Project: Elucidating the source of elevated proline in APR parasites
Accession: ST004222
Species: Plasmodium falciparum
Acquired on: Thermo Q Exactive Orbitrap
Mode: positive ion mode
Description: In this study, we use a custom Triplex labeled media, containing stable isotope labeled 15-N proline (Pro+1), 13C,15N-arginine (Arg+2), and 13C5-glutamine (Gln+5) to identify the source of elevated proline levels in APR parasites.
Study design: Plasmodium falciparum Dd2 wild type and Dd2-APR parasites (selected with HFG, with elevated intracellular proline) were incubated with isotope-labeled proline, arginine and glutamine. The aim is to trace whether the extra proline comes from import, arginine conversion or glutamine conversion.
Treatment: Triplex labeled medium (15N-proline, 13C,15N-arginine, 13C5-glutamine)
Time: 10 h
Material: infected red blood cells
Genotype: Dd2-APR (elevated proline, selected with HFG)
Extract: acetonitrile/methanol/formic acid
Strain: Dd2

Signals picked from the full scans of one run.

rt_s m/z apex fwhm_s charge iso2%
147 705.139 7.5e5 18 1 23
147 648.143 2.0e5 19 - -
147 258.098 3.3e5 15 1 -
147 704.145 4.6e5 20 - -
148 669.135 7.9e5 19 - -
148 653.138 4.7e5 2 - -
148 182.986 4.0e5 2 - -
148 701.102 3.9e5 22 - -
148 703.097 2.2e5 11 - -
149 669.149 4.6e5 3 - -
150 361.140 4.2e5 16 - -
150 77.038 2.2e5 2 - -
150 200.092 1.8e5 9 - -
151 150.068 1.9e5 27 - -
151 216.196 3.2e5 10 1 -
151 113.035 1.8e5 8 - -
151 462.351 5.5e5 2 1 30
152 192.052 5.1e5 10 1 -
152 170.118 2.5e5 10 - -
152 77.038 1.9e5 2 - -
152 74.352 4.2e5 9 - -
153 74.352 5.6e5 1 - -
153 462.351 3.2e5 1 1 -
153 77.038 2.0e5 4 - -
154 615.779 3.3e5 2 - -
154 70.240 2.0e5 12 - -
154 674.136 1.3e6 7 1 35
154 74.350 2.4e5 1 - -
155 706.076 2.2e5 8 1 -
155 74.463 3.7e5 3 - -
156 697.212 2.3e5 22 - -
156 72.460 5.4e5 4 - -
157 616.029 2.2e5 2 - -
157 616.337 3.9e5 4 - -
157 77.038 2.0e5 1 - -
157 462.350 1.9e5 4 - -
157 72.460 5.5e5 1 - -
157 616.110 2.3e5 5 - -
158 74.574 4.2e5 7 - -
159 118.065 9.6e5 21 - -
